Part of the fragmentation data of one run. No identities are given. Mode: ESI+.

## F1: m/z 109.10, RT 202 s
above 25% of base peak at m/z 109.0650 / 109.1014.
below 25% at m/z 109.0764.

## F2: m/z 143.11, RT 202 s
above 25% of base peak at m/z 120.0236.
below 25% at m/z 101.0712 / 101.9502 / 102.0132 / 117.9662 / 119.9617 / 125.0964 / 143.1062.

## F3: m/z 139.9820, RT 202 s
above 25% of base peak at m/z 116.9663 / 139.9820.

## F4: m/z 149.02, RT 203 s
above 25% of base peak at m/z 149.0232.
below 25% at m/z 103.0547 / 105.0337 / 107.0858 / 107.9510 / 111.0445 / 115.9702 / 121.0285 / 121.1018 / 130.9661 / 131.0486 / 138.9860.

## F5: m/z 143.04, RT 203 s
above 25% of base peak at m/z 120.0237.
below 25% at m/z 101.0713 / 102.0134 / 107.0858 / 114.9662 / 116.9664 / 117.9662 / 125.0961.

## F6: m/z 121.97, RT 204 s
above 25% of base peak at m/z 116.9663.

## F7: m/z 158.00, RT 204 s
above 25% of base peak at m/z 106.9922 / 125.0026.
below 25% at m/z 102.0916 / 158.0031.

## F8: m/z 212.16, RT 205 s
above 25% of base peak at m/z 120.0809 / 166.1590 / 181.1006.
below 25% at m/z 118.9013 / 149.1322.

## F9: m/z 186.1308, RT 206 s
above 25% of base peak at m/z 145.1042 / 163.1147.
below 25% at m/z 107.0528 / 157.9723.

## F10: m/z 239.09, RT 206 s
above 25% of base peak at m/z 239.0886.
below 25% at m/z 105.0339 / 163.0742 / 192.9475 / 196.8437 / 200.9178 / 215.9650 / 218.9274.

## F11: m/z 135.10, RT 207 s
above 25% of base peak at m/z 107.0495 / 107.0859.
below 25% at m/z 105.0702 / 116.9669.

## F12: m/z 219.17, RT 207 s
above 25% of base peak at m/z 195.9434 / 219.1738.
below 25% at m/z 154.9422 / 154.9689 / 172.9401 / 177.0908 / 191.0589 / 194.9422 / 203.1431 / 213.9538.

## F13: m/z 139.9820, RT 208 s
above 25% of base peak at m/z 116.9663 / 139.9820.

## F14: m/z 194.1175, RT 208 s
above 25% of base peak at m/z 135.0440 / 170.9729 / 194.1173.
below 25% at m/z 105.8756 / 107.0492 / 118.9549 / 125.9729 / 136.1118 / 141.9700 / 142.9783 / 147.9569 / 156.9576.

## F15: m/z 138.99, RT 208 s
above 25% of base peak at m/z 115.9701 / 121.0285.
below 25% at m/z 113.9637 / 121.1009.

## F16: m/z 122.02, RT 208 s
above 25% of base peak at m/z 116.9663 / 122.0193.

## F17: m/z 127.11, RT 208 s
above 25% of base peak at m/z 109.1015.
below 25% at m/z 109.0650 / 116.9666 / 127.1118.

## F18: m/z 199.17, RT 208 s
above 25% of base peak at m/z 100.0760 / 106.9923 / 111.1171 / 125.0024 / 158.0026.
below 25% at m/z 111.0807 / 121.1010 / 124.9944 / 176.0128 / 193.9472.

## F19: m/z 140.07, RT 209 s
above 25% of base peak at m/z 116.9663.
below 25% at m/z 140.0680.

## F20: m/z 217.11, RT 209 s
above 25% of base peak at m/z 111.0443 / 129.0702 / 155.0701 / 173.0806 / 193.9471.
below 25% at m/z 101.0598 / 129.0547 / 130.0323 / 147.0803 / 175.9365 / 199.0953.

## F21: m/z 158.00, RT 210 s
above 25% of base peak at m/z 106.9922 / 125.0026.
below 25% at m/z 102.0916.

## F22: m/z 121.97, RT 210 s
above 25% of base peak at m/z 116.9664.

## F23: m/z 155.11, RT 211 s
above 25% of base peak at m/z 113.9639 / 131.9741.
below 25% at m/z 109.1015 / 111.0808 / 137.0963 / 137.1322 / 155.1065.

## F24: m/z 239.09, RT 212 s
above 25% of base peak at m/z 239.0883.
below 25% at m/z 105.0338 / 139.0021 / 163.0753 / 177.9426 / 192.9479 / 200.9189 / 215.9634.

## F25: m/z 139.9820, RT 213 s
above 25% of base peak at m/z 116.9663 / 139.9819.

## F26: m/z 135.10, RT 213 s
above 25% of base peak at m/z 107.0493 / 107.0857.
below 25% at m/z 105.0702 / 112.9255.

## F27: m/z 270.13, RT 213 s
above 25% of base peak at m/z 176.1434 / 212.0833 / 252.1144.
below 25% at m/z 125.0685 / 184.0524 / 194.0729 / 228.9134 / 246.8811 / 265.7574.

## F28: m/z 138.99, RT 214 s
above 25% of base peak at m/z 115.9702 / 121.0284.
below 25% at m/z 113.9638 / 114.9712 / 116.9722 / 121.0649 / 121.1012.

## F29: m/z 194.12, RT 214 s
above 25% of base peak at m/z 135.0439 / 170.9729 / 194.1173.
below 25% at m/z 103.0811 / 107.0493 / 118.9543 / 136.1119 / 141.9704 / 142.9784 / 147.9570 / 152.9626 / 156.9569.

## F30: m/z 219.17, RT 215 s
above 25% of base peak at m/z 219.1739.
below 25% at m/z 119.0856 / 136.8735 / 172.9524 / 177.0910 / 190.9640 / 191.0588 / 194.9423 / 195.9431 / 203.1435 / 213.9541.

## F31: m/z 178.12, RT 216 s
above 25% of base peak at m/z 119.0492 / 154.9690 / 178.1223.
below 25% at m/z 131.9529 / 150.0265 / 154.9409 / 160.0833 / 172.9519.

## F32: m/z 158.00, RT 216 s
above 25% of base peak at m/z 106.9922 / 125.0025.
below 25% at m/z 102.0917 / 158.0028.

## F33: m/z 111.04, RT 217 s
above 25% of base peak at m/z 111.0443 / 111.0806.
below 25% at m/z 111.0556.

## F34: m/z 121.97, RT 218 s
above 25% of base peak at m/z 116.9663.
below 25% at m/z 121.9662.

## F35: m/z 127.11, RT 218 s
above 25% of base peak at m/z 109.0652 / 109.1014.
below 25% at m/z 109.0289 / 115.8537 / 127.1119.

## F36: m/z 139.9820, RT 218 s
above 25% of base peak at m/z 116.9663 / 139.9820.

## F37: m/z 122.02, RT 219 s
above 25% of base peak at m/z 116.9663 / 122.0194.

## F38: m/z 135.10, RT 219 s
above 25% of base peak at m/z 107.0493 / 107.0858.
below 25% at m/z 105.0702 / 115.0541.

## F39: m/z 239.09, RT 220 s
above 25% of base peak at m/z 239.0886.
below 25% at m/z 105.0340 / 163.0754 / 192.9478 / 200.9174 / 203.0678 / 215.9634 / 221.1507.

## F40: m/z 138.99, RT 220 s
above 25% of base peak at m/z 115.9701 / 121.0284.
below 25% at m/z 113.9639 / 121.0649 / 121.1015.

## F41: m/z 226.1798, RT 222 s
above 25% of base peak at m/z 163.1480 / 180.1745 / 226.1799.
below 25% at m/z 100.0760 / 107.0857 / 109.1013 / 110.0965 / 111.0807 / 114.0912 / 121.1012 / 124.1120 / 135.1164 / 138.1278 / 173.1326 / 181.1586 / 190.1587 / 198.1851 / 208.1690.

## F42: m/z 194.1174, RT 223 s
above 25% of base peak at m/z 135.0440 / 194.1174.
below 25% at m/z 102.0011 / 107.0489 / 116.9663 / 136.1118 / 141.9701 / 142.9794 / 147.9568 / 152.1627 / 156.9566 / 170.9730.

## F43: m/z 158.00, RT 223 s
above 25% of base peak at m/z 106.9922 / 125.0025.
below 25% at m/z 102.0915 / 158.0027.

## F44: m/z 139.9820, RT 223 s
above 25% of base peak at m/z 116.9663 / 139.9820.

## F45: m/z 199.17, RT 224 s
above 25% of base peak at m/z 100.0760 / 106.9921 / 111.1171 / 158.0026 / 193.9469.
below 25% at m/z 111.0805 / 125.0027 / 135.0802 / 142.9815 / 176.0121 / 181.1583.

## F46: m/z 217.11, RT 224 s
above 25% of base peak at m/z 111.0444 / 129.0698 / 155.0699 / 173.0807 / 193.9474.
below 25% at m/z 101.0600 / 129.0543 / 130.0320 / 199.0956.

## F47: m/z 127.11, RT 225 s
above 25% of base peak at m/z 109.1014 / 127.1122.
below 25% at m/z 102.9705 / 109.0283 / 109.0647 / 116.9664.

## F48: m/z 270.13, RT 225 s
above 25% of base peak at m/z 176.1432 / 212.0833 / 252.1145.
below 25% at m/z 184.0523 / 194.0725 / 218.8882 / 246.8825.

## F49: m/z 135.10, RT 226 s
above 25% of base peak at m/z 107.0492 / 107.0857.

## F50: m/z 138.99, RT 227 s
above 25% of base peak at m/z 115.9701 / 121.0284.
below 25% at m/z 111.0807 / 113.9639 / 114.9714 / 121.0647 / 121.1014.

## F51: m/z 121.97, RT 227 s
above 25% of base peak at m/z 116.9663.
below 25% at m/z 104.0090.

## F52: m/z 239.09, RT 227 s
above 25% of base peak at m/z 239.0885.
below 25% at m/z 105.0335 / 163.0747 / 177.0350 / 192.9479 / 200.9176 / 215.9634.

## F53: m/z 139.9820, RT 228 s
above 25% of base peak at m/z 116.9663 / 139.9819.

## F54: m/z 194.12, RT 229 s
above 25% of base peak at m/z 135.0440 / 170.9730 / 194.1173.
below 25% at m/z 107.0492 / 108.0814 / 118.9548 / 136.1119 / 141.9700 / 142.9789 / 147.9572 / 152.9633 / 156.9573 / 170.8775.

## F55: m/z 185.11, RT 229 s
above 25% of base peak at m/z 107.0858 / 114.9563 / 115.9641 / 116.9723 / 117.9796 / 121.1011 / 139.1113 / 149.1323 / 167.1067 / 167.1424.
below 25% at m/z 125.0594 / 143.9972.

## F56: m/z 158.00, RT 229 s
above 25% of base peak at m/z 106.9922 / 125.0025.
below 25% at m/z 102.0915 / 139.9821 / 158.0031.

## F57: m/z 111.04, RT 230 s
above 25% of base peak at m/z 103.7363 / 107.1539.

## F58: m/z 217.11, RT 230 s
above 25% of base peak at m/z 111.0444 / 155.0700 / 173.0806 / 193.9471.
below 25% at m/z 101.0599 / 129.0549 / 129.0701.

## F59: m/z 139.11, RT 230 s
above 25% of base peak at m/z 115.9702 / 121.0285.
below 25% at m/z 111.0442 / 113.9637 / 116.9657 / 121.0648 / 121.1013 / 139.1117.

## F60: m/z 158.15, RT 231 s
above 25% of base peak at m/z 102.0917 / 106.9922 / 125.0025 / 158.1537.
below 25% at m/z 139.9818.

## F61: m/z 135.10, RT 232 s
above 25% of base peak at m/z 107.0497 / 107.0858.

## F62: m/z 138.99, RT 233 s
above 25% of base peak at m/z 115.9702 / 121.0285.
below 25% at m/z 111.0811 / 113.9640 / 116.9724 / 121.0645 / 121.1011.

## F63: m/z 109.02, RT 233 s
above 25% of base peak at m/z 107.0852.

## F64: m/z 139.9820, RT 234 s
above 25% of base peak at m/z 116.9663 / 139.9819.

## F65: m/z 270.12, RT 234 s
above 25% of base peak at m/z 176.1431 / 212.0833 / 252.1145.
below 25% at m/z 136.1119 / 184.0521 / 194.0728.

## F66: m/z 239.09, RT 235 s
above 25% of base peak at m/z 239.0887.
below 25% at m/z 105.0338 / 109.1009 / 163.0746 / 192.9476 / 200.9188 / 215.9630.

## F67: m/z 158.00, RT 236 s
above 25% of base peak at m/z 106.9922 / 125.0026.
below 25% at m/z 102.0918 / 111.9684 / 158.0030.

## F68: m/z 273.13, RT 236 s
above 25% of base peak at m/z 177.1465 / 215.0841 / 255.1150.
below 25% at m/z 176.1424 / 186.0492 / 187.0527 / 214.0805 / 233.0242.

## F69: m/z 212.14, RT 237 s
above 25% of base peak at m/z 120.0810 / 181.0999 / 212.1431.
below 25% at m/z 114.9863 / 115.0298 / 184.0520.

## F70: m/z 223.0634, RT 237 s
above 25% of base peak at m/z 149.0231 / 176.9802 / 199.9964 / 223.0620.
below 25% at m/z 101.0571 / 109.1013 / 177.0544.

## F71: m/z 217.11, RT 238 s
above 25% of base peak at m/z 111.0444 / 129.0700 / 155.0701 / 173.0806 / 193.9466.
below 25% at m/z 101.0600 / 128.9497 / 129.0549 / 129.0917 / 199.0959.

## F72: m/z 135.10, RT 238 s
above 25% of base peak at m/z 107.0494 / 107.0856.

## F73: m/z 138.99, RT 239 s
above 25% of base peak at m/z 115.9702 / 121.0285.
below 25% at m/z 111.0805 / 113.9640 / 116.9719 / 121.0648 / 121.1012.

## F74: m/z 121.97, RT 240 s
above 25% of base peak at m/z 116.9664.

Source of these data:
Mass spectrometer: qExactive
Run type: blank
Method: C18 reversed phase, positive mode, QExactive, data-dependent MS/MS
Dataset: Fermentation Festival Samples GNPS
Tags: Fermentation
